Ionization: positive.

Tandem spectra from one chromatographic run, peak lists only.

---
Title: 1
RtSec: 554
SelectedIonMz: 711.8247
mz: [87.044, 99.081, 108.085, 117.091, 159.121, 166.128, 175.098, 175.134, 233.176, 289.211, 424.272, 540.349, 619.413, 707.812, 708.476, 709.470, 710.173, 711.817]
intensity: [10, 20, 18, 12, 8, 10, 9, 14, 8, 8, 9, 9, 8, 20, 11, 12, 22, 100]

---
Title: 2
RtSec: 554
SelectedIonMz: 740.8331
mz: [87.044, 89.058, 108.085, 115.071, 117.092, 133.085, 157.123, 175.135, 177.110, 195.806, 233.173, 460.287, 621.411, 677.787, 737.497, 738.500, 739.172, 740.833]
intensity: [8, 4, 6, 3, 8, 4, 7, 7, 3, 4, 4, 4, 4, 3, 6, 3, 10, 100]

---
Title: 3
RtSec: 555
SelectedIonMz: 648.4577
mz: [87.043, 99.080, 101.095, 108.086, 115.075, 117.090, 137.106, 157.123, 166.126, 175.133, 186.123, 195.804, 215.149, 233.176, 244.165, 291.217, 447.295, 505.338]
intensity: [34, 40, 21, 75, 34, 100, 30, 37, 37, 63, 31, 31, 42, 37, 32, 23, 30, 23]

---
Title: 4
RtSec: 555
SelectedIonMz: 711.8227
mz: [81.034, 87.043, 99.078, 101.095, 108.086, 117.091, 157.122, 173.113, 175.133, 233.175, 323.914, 547.364, 563.376, 707.799, 708.146, 708.466, 709.816, 711.816]
intensity: [5, 8, 8, 6, 6, 12, 6, 7, 5, 6, 5, 5, 6, 9, 10, 6, 6, 100]

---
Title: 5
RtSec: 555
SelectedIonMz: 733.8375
mz: [87.042, 99.081, 101.095, 115.074, 117.090, 137.106, 175.133, 233.175, 323.195, 389.259, 438.285, 677.457, 677.794, 678.122, 730.813, 731.166, 731.483, 731.813]
intensity: [19, 24, 17, 22, 28, 18, 45, 16, 15, 20, 16, 75, 100, 44, 30, 17, 31, 18]

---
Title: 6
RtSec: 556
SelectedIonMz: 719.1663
mz: [117.091, 157.124, 175.130, 282.188, 389.250, 405.246, 477.298, 526.342, 584.385, 620.426, 662.781, 663.118, 663.448, 663.789, 716.143, 716.481, 716.795, 717.471]
intensity: [43, 20, 28, 22, 17, 19, 20, 19, 20, 18, 49, 100, 41, 27, 20, 29, 20, 18]

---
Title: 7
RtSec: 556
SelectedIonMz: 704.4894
mz: [99.080, 115.073, 117.089, 175.134, 215.146, 291.218, 388.248, 388.943, 447.289, 475.305, 504.331, 563.386, 621.406, 648.111, 701.468, 701.800, 702.131, 702.467]
intensity: [32, 35, 43, 50, 33, 29, 37, 30, 32, 31, 47, 31, 31, 78, 54, 63, 100, 39]

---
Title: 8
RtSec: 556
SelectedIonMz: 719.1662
mz: [99.081, 108.086, 115.074, 117.092, 157.123, 175.135, 233.174, 234.181, 662.789, 663.114, 663.444, 663.786, 664.113, 679.458, 716.138, 716.478, 716.810, 717.137]
intensity: [49, 36, 37, 60, 28, 48, 32, 26, 100, 76, 45, 32, 38, 23, 39, 40, 39, 53]

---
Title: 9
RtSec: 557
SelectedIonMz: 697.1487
mz: [87.044, 99.078, 108.086, 115.075, 117.090, 157.122, 175.132, 186.126, 190.903, 197.118, 215.149, 233.169, 349.263, 468.307, 563.375, 693.464, 695.504, 697.140]
intensity: [7, 9, 13, 10, 9, 5, 10, 6, 6, 6, 9, 6, 8, 6, 7, 7, 9, 100]

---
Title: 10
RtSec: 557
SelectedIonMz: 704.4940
mz: [81.031, 89.060, 101.097, 115.078, 117.092, 157.119, 175.133, 453.293, 511.335, 647.432, 648.106, 648.441, 648.772, 649.110, 701.471, 701.803, 702.125, 702.490]
intensity: [54, 40, 55, 59, 75, 36, 46, 34, 39, 40, 100, 89, 62, 40, 79, 59, 49, 36]

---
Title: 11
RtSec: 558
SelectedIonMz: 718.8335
mz: [89.062, 99.080, 117.090, 157.100, 175.133, 233.175, 273.187, 302.211, 447.295, 468.799, 662.107, 662.782, 663.117, 663.450, 716.141, 716.477, 716.815, 717.140]
intensity: [19, 23, 50, 18, 26, 26, 20, 20, 28, 17, 19, 32, 100, 60, 28, 18, 33, 41]

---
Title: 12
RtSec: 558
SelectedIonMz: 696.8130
mz: [99.079, 108.086, 115.077, 117.090, 137.108, 157.103, 166.128, 175.134, 186.124, 255.161, 273.192, 305.873, 491.313, 622.414, 692.809, 693.136, 693.462, 696.805]
intensity: [10, 19, 14, 15, 8, 7, 6, 8, 9, 7, 8, 6, 9, 7, 8, 17, 18, 100]

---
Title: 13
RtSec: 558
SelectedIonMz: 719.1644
mz: [87.042, 101.098, 175.131, 176.138, 233.173, 235.158, 380.251, 439.276, 447.292, 468.303, 497.320, 662.781, 663.112, 663.451, 663.794, 715.809, 716.140, 716.475]
intensity: [17, 37, 32, 18, 29, 17, 17, 19, 26, 16, 16, 77, 100, 42, 17, 36, 20, 45]

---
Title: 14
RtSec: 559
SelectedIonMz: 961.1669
mz: [117.091, 159.136, 175.134, 197.143, 215.163, 233.176, 262.200, 563.372, 621.427, 622.415, 679.453, 737.516, 795.513, 958.175, 958.696, 959.196, 959.662, 961.166]
intensity: [2, 2, 3, 1, 1, 1, 1, 3, 2, 1, 1, 1, 1, 5, 4, 2, 10, 100]

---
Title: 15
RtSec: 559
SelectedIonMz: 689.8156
mz: [81.032, 115.077, 117.090, 137.107, 166.127, 175.133, 215.143, 233.177, 247.831, 267.178, 460.302, 496.334, 563.383, 686.792, 687.120, 687.462, 687.793, 688.131]
intensity: [43, 34, 84, 32, 37, 57, 30, 33, 26, 29, 38, 31, 36, 79, 100, 65, 49, 28]

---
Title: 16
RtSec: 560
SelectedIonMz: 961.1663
mz: [117.090, 157.124, 175.133, 186.131, 233.172, 262.196, 291.225, 309.231, 349.261, 429.278, 679.452, 932.148, 957.674, 958.187, 958.686, 959.176, 959.658, 961.167]
intensity: [1, 2, 4, 1, 2, 1, 1, 1, 1, 1, 1, 1, 1, 8, 7, 3, 13, 100]

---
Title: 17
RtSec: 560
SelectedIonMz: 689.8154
mz: [99.078, 117.090, 137.107, 175.133, 233.175, 286.858, 313.203, 431.279, 447.286, 460.306, 467.319, 540.860, 563.369, 621.422, 686.786, 687.123, 687.463, 687.797]
intensity: [29, 100, 34, 61, 27, 39, 34, 56, 25, 37, 37, 30, 26, 27, 64, 59, 79, 31]

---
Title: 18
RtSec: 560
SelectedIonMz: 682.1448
mz: [87.042, 99.081, 108.087, 115.079, 117.092, 130.098, 157.121, 166.130, 175.136, 195.147, 291.213, 447.296, 621.417, 662.780, 678.116, 678.464, 678.795, 679.452]
intensity: [18, 23, 16, 19, 40, 23, 15, 30, 30, 23, 15, 16, 15, 18, 19, 100, 25, 28]

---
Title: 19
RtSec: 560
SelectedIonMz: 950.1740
mz: [99.081, 101.098, 115.075, 117.090, 175.132, 244.166, 273.189, 302.207, 302.707, 447.296, 505.348, 563.381, 621.414, 679.466, 737.508, 853.593, 946.139, 946.643]
intensity: [59, 53, 51, 83, 60, 100, 48, 76, 46, 89, 61, 45, 78, 79, 74, 54, 60, 49]

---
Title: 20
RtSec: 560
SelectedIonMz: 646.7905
mz: [87.045, 99.079, 101.094, 108.086, 117.093, 175.133, 186.126, 215.146, 233.175, 273.185, 389.251, 445.280, 447.298, 505.333, 621.416, 643.430, 643.775, 644.104]
intensity: [50, 47, 49, 68, 100, 88, 52, 62, 62, 64, 52, 67, 67, 49, 67, 88, 49, 51]

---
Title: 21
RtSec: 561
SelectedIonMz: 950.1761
mz: [115.073, 117.088, 175.133, 215.144, 244.168, 273.189, 302.206, 331.227, 389.252, 447.296, 563.381, 621.419, 679.463, 737.513, 795.548, 853.586, 911.627, 946.134]
intensity: [47, 72, 64, 52, 66, 59, 59, 96, 47, 60, 66, 100, 52, 65, 70, 81, 52, 73]

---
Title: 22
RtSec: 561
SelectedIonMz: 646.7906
mz: [99.080, 108.085, 115.074, 117.091, 137.106, 166.131, 175.130, 186.125, 215.149, 233.178, 244.164, 247.833, 409.265, 447.300, 505.330, 621.422, 643.428, 643.772]
intensity: [68, 87, 32, 100, 56, 32, 66, 47, 51, 44, 45, 34, 34, 38, 54, 53, 45, 49]

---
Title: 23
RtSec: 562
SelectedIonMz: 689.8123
mz: [81.031, 99.079, 108.085, 117.091, 137.107, 157.123, 175.131, 233.175, 247.832, 267.172, 380.247, 424.275, 453.296, 511.345, 686.797, 687.118, 687.461, 687.795]
intensity: [54, 96, 66, 79, 70, 52, 100, 83, 54, 56, 71, 55, 59, 55, 57, 72, 79, 54]

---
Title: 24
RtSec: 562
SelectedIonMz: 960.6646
mz: [117.090, 195.150, 287.683, 447.295, 505.329, 534.875, 564.381, 621.426, 679.466, 739.510, 793.541, 795.550, 796.548, 949.687, 957.696, 958.188, 958.685, 960.663]
intensity: [3, 1, 1, 1, 1, 1, 1, 1, 1, 1, 1, 1, 1, 1, 1, 3, 5, 100]

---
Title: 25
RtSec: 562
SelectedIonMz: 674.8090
mz: [87.044, 99.079, 108.087, 115.077, 117.089, 157.120, 161.117, 175.134, 215.147, 233.172, 247.832, 301.202, 447.293, 525.354, 672.117, 672.448, 672.788, 673.108]
intensity: [53, 58, 46, 47, 82, 45, 43, 75, 75, 69, 41, 58, 82, 41, 52, 100, 96, 77]

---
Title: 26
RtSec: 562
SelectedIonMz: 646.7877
mz: [99.078, 108.085, 115.073, 117.091, 166.126, 175.131, 186.124, 215.147, 233.175, 235.164, 244.166, 247.828, 267.178, 438.297, 447.287, 505.332, 621.426, 643.437]
intensity: [47, 57, 43, 100, 31, 54, 43, 45, 54, 31, 50, 30, 43, 34, 43, 47, 41, 34]

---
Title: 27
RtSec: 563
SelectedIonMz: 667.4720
mz: [87.045, 99.080, 108.086, 115.072, 117.094, 137.106, 166.126, 175.135, 186.125, 188.144, 195.806, 233.176, 648.437, 663.448, 663.787, 664.121, 664.452, 665.451]
intensity: [15, 11, 15, 17, 18, 14, 22, 20, 15, 13, 14, 12, 22, 23, 100, 40, 23, 12]

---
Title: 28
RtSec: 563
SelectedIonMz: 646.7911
mz: [99.079, 108.086, 117.092, 166.130, 195.804, 215.145, 233.175, 247.828, 305.870, 389.249, 438.284, 447.291, 467.809, 496.321, 505.335, 563.378, 621.426, 644.097]
intensity: [54, 36, 90, 42, 40, 100, 77, 35, 34, 54, 42, 77, 37, 37, 73, 65, 63, 35]

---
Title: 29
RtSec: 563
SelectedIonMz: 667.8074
mz: [99.079, 108.085, 117.090, 157.121, 175.133, 188.142, 215.153, 233.173, 244.171, 247.832, 273.189, 447.291, 505.329, 563.368, 648.112, 648.443, 664.119, 665.437]
intensity: [44, 51, 67, 55, 100, 29, 30, 27, 35, 29, 43, 40, 28, 31, 31, 39, 33, 28]

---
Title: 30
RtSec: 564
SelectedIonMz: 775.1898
mz: [83.086, 87.043, 99.083, 101.094, 117.094, 173.112, 175.128, 233.173, 371.241, 381.234, 445.275, 697.131, 716.160, 737.508, 771.170, 773.197, 773.541, 775.189]
intensity: [4, 6, 6, 3, 8, 4, 4, 3, 4, 5, 4, 4, 6, 4, 4, 8, 4, 100]

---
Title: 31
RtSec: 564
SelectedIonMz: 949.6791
mz: [101.096, 117.092, 175.131, 186.124, 215.145, 244.164, 273.183, 302.209, 331.227, 447.296, 505.330, 563.376, 621.415, 679.463, 737.501, 795.542, 945.652, 946.144]
intensity: [43, 43, 74, 60, 100, 72, 52, 68, 58, 57, 87, 80, 58, 46, 53, 62, 67, 59]

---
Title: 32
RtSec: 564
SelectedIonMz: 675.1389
mz: [81.031, 115.075, 117.090, 137.105, 157.126, 175.132, 186.123, 233.173, 244.167, 247.831, 248.164, 273.188, 305.871, 460.310, 467.308, 672.114, 672.449, 673.119]
intensity: [20, 39, 100, 44, 26, 49, 46, 36, 25, 30, 25, 26, 20, 20, 19, 70, 58, 23]

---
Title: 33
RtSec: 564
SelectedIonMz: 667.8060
mz: [108.086, 115.076, 117.091, 137.105, 157.124, 166.128, 175.133, 186.122, 195.147, 215.154, 219.149, 233.173, 235.165, 267.182, 621.416, 648.430, 664.117, 666.105]
intensity: [94, 57, 60, 93, 54, 60, 100, 41, 45, 56, 43, 71, 45, 43, 55, 54, 77, 56]

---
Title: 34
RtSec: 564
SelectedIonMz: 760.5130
mz: [99.080, 100.088, 117.089, 157.127, 175.134, 331.230, 505.337, 589.390, 593.392, 679.450, 711.465, 711.818, 712.162, 726.146, 739.486, 758.526, 758.857, 760.509]
intensity: [5, 3, 8, 4, 5, 4, 3, 3, 5, 3, 4, 7, 4, 4, 3, 10, 5, 100]

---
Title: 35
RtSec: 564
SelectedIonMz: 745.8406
mz: [87.043, 99.082, 108.086, 117.090, 175.128, 186.126, 234.182, 326.720, 417.263, 621.418, 690.788, 696.805, 742.169, 742.508, 743.477, 743.834, 744.181, 745.838]
intensity: [7, 6, 8, 6, 10, 6, 4, 4, 6, 5, 4, 6, 7, 7, 5, 4, 8, 100]

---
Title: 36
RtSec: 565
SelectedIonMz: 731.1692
mz: [99.079, 117.092, 157.122, 166.129, 175.134, 273.208, 301.858, 325.216, 389.245, 505.331, 563.371, 679.468, 727.157, 727.495, 728.495, 728.854, 729.521, 731.163]
intensity: [8, 29, 7, 8, 26, 10, 9, 8, 9, 8, 10, 7, 16, 30, 9, 7, 9, 100]

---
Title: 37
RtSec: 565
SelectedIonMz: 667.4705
mz: [81.031, 99.079, 108.086, 115.076, 117.090, 137.105, 166.130, 175.134, 186.125, 195.147, 233.175, 244.172, 273.185, 291.219, 389.250, 663.453, 663.781, 664.124]
intensity: [27, 54, 55, 31, 67, 36, 35, 48, 61, 48, 48, 39, 25, 29, 28, 25, 100, 45]

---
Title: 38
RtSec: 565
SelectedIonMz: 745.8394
mz: [87.043, 89.060, 99.081, 101.096, 108.087, 117.092, 137.104, 166.121, 175.132, 215.146, 233.176, 535.341, 697.126, 741.833, 742.532, 743.181, 744.184, 745.836]
intensity: [7, 5, 7, 5, 5, 13, 5, 4, 9, 4, 6, 5, 5, 6, 6, 6, 10, 100]

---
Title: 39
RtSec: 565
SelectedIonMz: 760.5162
mz: [99.079, 101.095, 115.073, 117.090, 157.100, 157.118, 166.127, 175.131, 186.123, 215.141, 306.873, 679.449, 697.149, 757.510, 757.552, 758.529, 758.861, 760.510]
intensity: [3, 6, 4, 6, 4, 3, 3, 7, 3, 3, 3, 3, 3, 6, 4, 5, 11, 100]

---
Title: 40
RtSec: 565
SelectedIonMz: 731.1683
mz: [87.045, 108.083, 115.072, 117.091, 137.104, 157.125, 215.145, 433.273, 677.459, 682.454, 696.481, 727.160, 727.495, 727.826, 728.489, 729.154, 729.501, 731.160]
intensity: [10, 7, 6, 8, 8, 10, 8, 6, 7, 6, 6, 17, 14, 9, 9, 7, 10, 100]

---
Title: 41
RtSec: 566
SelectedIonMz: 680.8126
mz: [99.081, 101.095, 117.089, 137.108, 157.121, 175.133, 206.143, 215.150, 233.176, 243.156, 447.291, 489.312, 491.322, 677.460, 677.788, 678.124, 678.943, 680.816]
intensity: [56, 82, 94, 77, 49, 100, 47, 47, 65, 47, 53, 50, 61, 92, 77, 69, 60, 65]

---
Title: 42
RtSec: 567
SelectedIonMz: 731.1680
mz: [99.079, 101.096, 108.087, 115.075, 117.090, 166.126, 175.133, 215.148, 291.210, 331.218, 340.227, 447.282, 682.132, 727.153, 727.834, 729.171, 729.517, 731.161]
intensity: [5, 5, 5, 4, 14, 6, 6, 8, 4, 5, 4, 5, 5, 8, 7, 7, 18, 100]

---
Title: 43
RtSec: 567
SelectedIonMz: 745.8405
mz: [99.079, 108.086, 115.076, 117.089, 137.106, 157.100, 157.123, 166.127, 175.131, 215.148, 233.174, 313.221, 325.229, 738.499, 743.540, 743.845, 744.195, 745.839]
intensity: [4, 6, 5, 9, 3, 6, 3, 3, 4, 3, 3, 3, 3, 3, 3, 5, 6, 100]

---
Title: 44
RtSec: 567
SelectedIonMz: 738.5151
mz: [99.081, 115.074, 117.089, 175.135, 233.815, 291.213, 380.241, 679.459, 682.130, 682.468, 682.800, 683.132, 683.467, 716.148, 735.492, 735.820, 736.154, 736.493]
intensity: [32, 16, 33, 24, 20, 25, 17, 17, 100, 76, 39, 31, 16, 14, 30, 39, 26, 15]

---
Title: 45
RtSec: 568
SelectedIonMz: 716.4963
mz: [99.076, 108.088, 115.074, 117.089, 130.098, 147.100, 157.119, 175.133, 233.176, 663.112, 686.138, 712.146, 712.476, 712.819, 713.004, 713.496, 714.534, 716.489]
intensity: [9, 8, 17, 16, 9, 7, 8, 15, 8, 7, 7, 12, 23, 17, 7, 7, 7, 100]

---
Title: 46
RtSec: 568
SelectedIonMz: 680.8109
mz: [87.043, 99.082, 101.096, 108.086, 117.092, 137.106, 166.130, 175.134, 186.124, 215.148, 233.174, 389.255, 447.284, 448.296, 505.337, 563.380, 677.460, 677.791]
intensity: [41, 43, 44, 78, 59, 48, 73, 100, 57, 44, 76, 44, 47, 50, 78, 36, 48, 67]

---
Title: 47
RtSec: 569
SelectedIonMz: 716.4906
mz: [81.030, 101.095, 117.090, 118.088, 137.106, 157.121, 175.131, 186.124, 195.144, 206.139, 228.820, 313.201, 663.455, 712.478, 712.820, 714.513, 714.852, 716.485]
intensity: [11, 8, 10, 6, 6, 7, 12, 8, 6, 6, 6, 6, 6, 8, 14, 8, 11, 100]

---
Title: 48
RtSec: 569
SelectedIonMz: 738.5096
mz: [87.044, 99.079, 175.133, 233.172, 345.231, 431.283, 438.297, 447.295, 591.393, 681.441, 682.130, 682.468, 682.796, 683.141, 683.452, 735.013, 735.493, 735.824]
intensity: [23, 19, 24, 16, 15, 15, 15, 18, 17, 19, 58, 100, 67, 21, 15, 16, 44, 24]

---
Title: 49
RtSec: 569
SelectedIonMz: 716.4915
mz: [99.080, 108.085, 115.076, 117.091, 157.123, 166.129, 175.133, 179.119, 186.123, 204.158, 233.179, 593.402, 679.459, 712.487, 712.818, 714.504, 714.821, 716.487]
intensity: [8, 6, 6, 12, 7, 6, 9, 3, 7, 4, 3, 4, 4, 9, 11, 4, 4, 100]

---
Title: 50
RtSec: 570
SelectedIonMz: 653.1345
mz: [81.031, 101.097, 108.085, 117.090, 137.107, 166.128, 175.133, 195.807, 215.154, 233.174, 244.164, 273.188, 302.205, 447.285, 505.337, 563.372, 649.443, 649.772]
intensity: [23, 23, 100, 63, 46, 26, 31, 43, 31, 35, 23, 23, 22, 36, 31, 38, 69, 42]

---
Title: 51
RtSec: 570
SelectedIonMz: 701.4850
mz: [81.031, 87.045, 117.090, 137.106, 157.118, 233.178, 244.164, 331.211, 447.291, 554.358, 648.099, 648.445, 648.780, 682.127, 697.472, 697.809, 698.143, 698.479]
intensity: [15, 10, 17, 15, 10, 14, 14, 9, 15, 9, 14, 25, 13, 10, 54, 100, 41, 14]

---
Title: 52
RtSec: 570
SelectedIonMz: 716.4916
mz: [99.078, 101.096, 115.074, 117.090, 137.106, 161.116, 175.135, 185.115, 186.120, 215.151, 233.177, 237.157, 264.183, 563.382, 712.481, 712.820, 713.791, 716.485]
intensity: [6, 4, 5, 11, 4, 5, 8, 4, 4, 11, 4, 4, 5, 4, 5, 6, 4, 100]

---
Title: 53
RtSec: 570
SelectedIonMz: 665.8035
mz: [99.081, 108.085, 117.090, 175.133, 186.124, 195.146, 215.145, 233.173, 305.873, 389.255, 447.291, 505.342, 563.376, 621.417, 662.781, 663.122, 663.456, 663.781]
intensity: [49, 46, 39, 51, 40, 33, 38, 42, 43, 29, 25, 26, 44, 34, 83, 100, 49, 43]

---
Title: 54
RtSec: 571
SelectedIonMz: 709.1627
mz: [81.033, 117.091, 175.133, 233.172, 243.158, 248.164, 306.208, 350.218, 380.241, 387.239, 409.772, 453.300, 679.468, 705.498, 706.135, 706.473, 706.811, 707.134]
intensity: [29, 56, 29, 26, 23, 40, 31, 24, 26, 28, 27, 22, 30, 33, 100, 57, 48, 39]

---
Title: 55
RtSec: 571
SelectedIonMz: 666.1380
mz: [81.032, 99.082, 101.096, 108.085, 117.090, 166.129, 195.150, 195.805, 215.148, 305.870, 389.255, 447.295, 505.335, 563.386, 621.418, 662.788, 663.112, 663.450]
intensity: [47, 60, 43, 96, 100, 62, 53, 43, 70, 59, 72, 65, 48, 43, 74, 77, 45, 67]

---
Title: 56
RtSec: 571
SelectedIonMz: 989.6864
mz: [115.076, 175.137, 291.188, 485.767, 505.345, 622.439, 679.460, 730.502, 737.502, 795.544, 796.555, 853.590, 961.179, 986.184, 987.588, 987.687, 988.148, 989.685]
intensity: [3, 2, 1, 1, 2, 2, 2, 2, 2, 2, 1, 2, 2, 2, 2, 3, 1, 100]

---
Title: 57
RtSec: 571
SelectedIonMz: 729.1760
mz: [99.083, 115.075, 137.110, 150.092, 157.121, 175.133, 233.170, 447.299, 563.390, 621.413, 685.475, 725.481, 725.817, 726.155, 726.486, 726.804, 727.157, 729.180]
intensity: [20, 27, 21, 24, 22, 38, 33, 21, 22, 21, 19, 60, 56, 73, 100, 24, 18, 49]

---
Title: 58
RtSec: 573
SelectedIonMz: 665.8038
mz: [99.081, 115.076, 117.091, 175.132, 186.125, 195.148, 215.149, 233.174, 244.167, 267.179, 389.254, 447.306, 496.829, 505.332, 662.773, 663.116, 663.447, 663.785]
intensity: [52, 50, 36, 57, 57, 63, 36, 55, 45, 38, 39, 37, 46, 68, 39, 77, 100, 38]

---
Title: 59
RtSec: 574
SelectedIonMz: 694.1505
mz: [81.031, 99.079, 101.094, 108.086, 115.073, 117.091, 159.136, 175.132, 190.902, 233.172, 267.178, 273.184, 621.421, 690.790, 691.465, 691.793, 692.131, 692.470]
intensity: [25, 45, 25, 42, 33, 62, 24, 58, 26, 35, 40, 26, 30, 29, 100, 85, 90, 64]

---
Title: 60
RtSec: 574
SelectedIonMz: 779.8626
mz: [101.092, 117.089, 175.134, 247.849, 277.172, 519.336, 667.788, 721.176, 730.813, 731.504, 775.858, 776.191, 776.560, 777.038, 777.559, 777.872, 778.200, 779.858]
intensity: [7, 8, 6, 5, 7, 5, 6, 6, 7, 5, 20, 8, 7, 10, 6, 10, 12, 100]

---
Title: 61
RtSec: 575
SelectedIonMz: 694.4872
mz: [81.032, 108.085, 117.092, 175.131, 186.123, 215.145, 233.173, 244.164, 273.191, 409.267, 431.278, 496.333, 680.457, 691.456, 691.799, 692.130, 692.468, 692.794]
intensity: [26, 28, 60, 48, 30, 38, 35, 33, 31, 33, 25, 25, 27, 90, 100, 55, 39, 36]

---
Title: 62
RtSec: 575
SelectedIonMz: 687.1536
mz: [81.031, 87.043, 101.091, 117.092, 157.122, 166.129, 175.135, 179.118, 206.136, 215.154, 254.810, 447.288, 621.406, 667.458, 683.129, 683.465, 683.790, 685.447]
intensity: [45, 29, 35, 37, 27, 42, 41, 26, 23, 21, 24, 32, 22, 31, 57, 100, 38, 84]

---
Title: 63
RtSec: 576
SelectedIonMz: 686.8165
mz: [99.078, 108.087, 117.093, 175.133, 186.127, 188.133, 215.150, 233.173, 272.182, 429.287, 505.334, 667.459, 667.792, 682.799, 683.135, 683.466, 683.788, 684.142]
intensity: [9, 14, 25, 12, 10, 8, 16, 8, 9, 8, 14, 24, 21, 23, 100, 38, 13, 8]

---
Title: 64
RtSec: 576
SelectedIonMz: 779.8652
mz: [117.093, 326.203, 349.891, 366.842, 389.249, 540.872, 547.341, 551.343, 679.462, 740.498, 775.525, 775.860, 776.067, 776.548, 777.537, 777.833, 778.206, 779.860]
intensity: [4, 3, 4, 3, 6, 3, 3, 3, 4, 3, 3, 6, 3, 3, 5, 6, 6, 100]

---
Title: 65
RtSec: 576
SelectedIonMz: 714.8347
mz: [108.088, 117.089, 137.106, 157.108, 157.123, 175.133, 215.146, 273.184, 389.251, 505.331, 621.416, 671.452, 679.452, 711.140, 711.481, 711.813, 712.491, 714.835]
intensity: [31, 62, 73, 34, 53, 53, 34, 30, 33, 38, 47, 28, 28, 77, 100, 72, 32, 34]

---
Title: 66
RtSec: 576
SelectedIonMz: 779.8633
mz: [101.099, 117.090, 175.136, 188.142, 291.218, 344.783, 507.298, 519.343, 661.452, 716.482, 726.163, 731.148, 775.864, 776.178, 777.552, 777.882, 778.200, 779.860]
intensity: [3, 5, 4, 3, 3, 3, 3, 4, 2, 3, 3, 3, 4, 4, 3, 9, 7, 100]

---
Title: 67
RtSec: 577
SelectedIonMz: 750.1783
mz: [117.091, 208.140, 447.289, 547.356, 667.436, 668.124, 680.463, 701.492, 731.497, 745.843, 746.170, 746.499, 746.833, 747.176, 747.518, 748.195, 748.522, 750.173]
intensity: [13, 7, 7, 7, 7, 8, 8, 9, 10, 16, 49, 40, 34, 13, 8, 8, 13, 100]

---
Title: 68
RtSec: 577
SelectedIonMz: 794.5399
mz: [117.091, 175.136, 331.212, 338.205, 439.268, 487.339, 563.375, 599.883, 664.989, 727.708, 735.830, 740.413, 790.568, 792.490, 792.560, 792.887, 792.952, 794.535]
intensity: [4, 3, 4, 4, 3, 3, 3, 3, 3, 3, 6, 3, 3, 4, 9, 8, 4, 100]

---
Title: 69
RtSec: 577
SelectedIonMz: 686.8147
mz: [99.082, 108.086, 115.075, 117.092, 137.106, 166.125, 175.134, 186.122, 215.146, 233.175, 273.183, 667.453, 667.790, 668.120, 682.799, 683.131, 683.463, 684.133]
intensity: [24, 12, 24, 19, 13, 14, 29, 14, 18, 15, 18, 16, 22, 14, 28, 100, 43, 12]

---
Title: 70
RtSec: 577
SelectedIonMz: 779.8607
mz: [87.043, 117.088, 157.118, 371.244, 374.243, 438.284, 475.303, 518.343, 675.041, 716.149, 725.482, 731.496, 775.523, 775.851, 776.517, 777.868, 778.209, 779.861]
intensity: [3, 4, 3, 4, 3, 5, 4, 3, 3, 3, 6, 4, 3, 5, 6, 8, 9, 100]

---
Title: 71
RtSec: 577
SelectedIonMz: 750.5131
mz: [81.029, 81.071, 115.075, 117.087, 166.128, 274.189, 407.301, 488.318, 691.465, 730.821, 746.505, 746.840, 746.898, 747.167, 747.504, 748.163, 748.506, 750.509]
intensity: [5, 5, 5, 5, 7, 5, 5, 5, 7, 5, 32, 11, 5, 9, 6, 6, 8, 100]

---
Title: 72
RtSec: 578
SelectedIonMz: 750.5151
mz: [87.046, 117.090, 137.106, 175.131, 233.177, 437.280, 692.132, 731.149, 746.507, 746.845, 747.182, 747.511, 748.036, 748.178, 748.519, 748.825, 748.869, 750.509]
intensity: [6, 5, 5, 11, 6, 4, 4, 4, 13, 12, 5, 6, 6, 4, 8, 4, 8, 100]

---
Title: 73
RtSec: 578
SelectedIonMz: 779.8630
mz: [115.076, 133.088, 137.103, 175.132, 197.123, 420.773, 549.361, 555.902, 667.473, 685.460, 701.802, 750.526, 753.507, 775.866, 776.473, 777.869, 778.212, 779.860]
intensity: [5, 4, 3, 7, 3, 2, 2, 3, 5, 3, 3, 3, 2, 4, 3, 8, 8, 100]

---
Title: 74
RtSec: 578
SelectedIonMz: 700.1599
mz: [108.085, 117.090, 137.107, 175.131, 195.806, 267.181, 291.220, 447.298, 491.320, 505.341, 621.414, 696.487, 696.800, 697.132, 697.480, 697.806, 697.996, 698.469]
intensity: [44, 100, 61, 49, 34, 44, 36, 54, 33, 50, 44, 33, 85, 78, 89, 51, 43, 32]
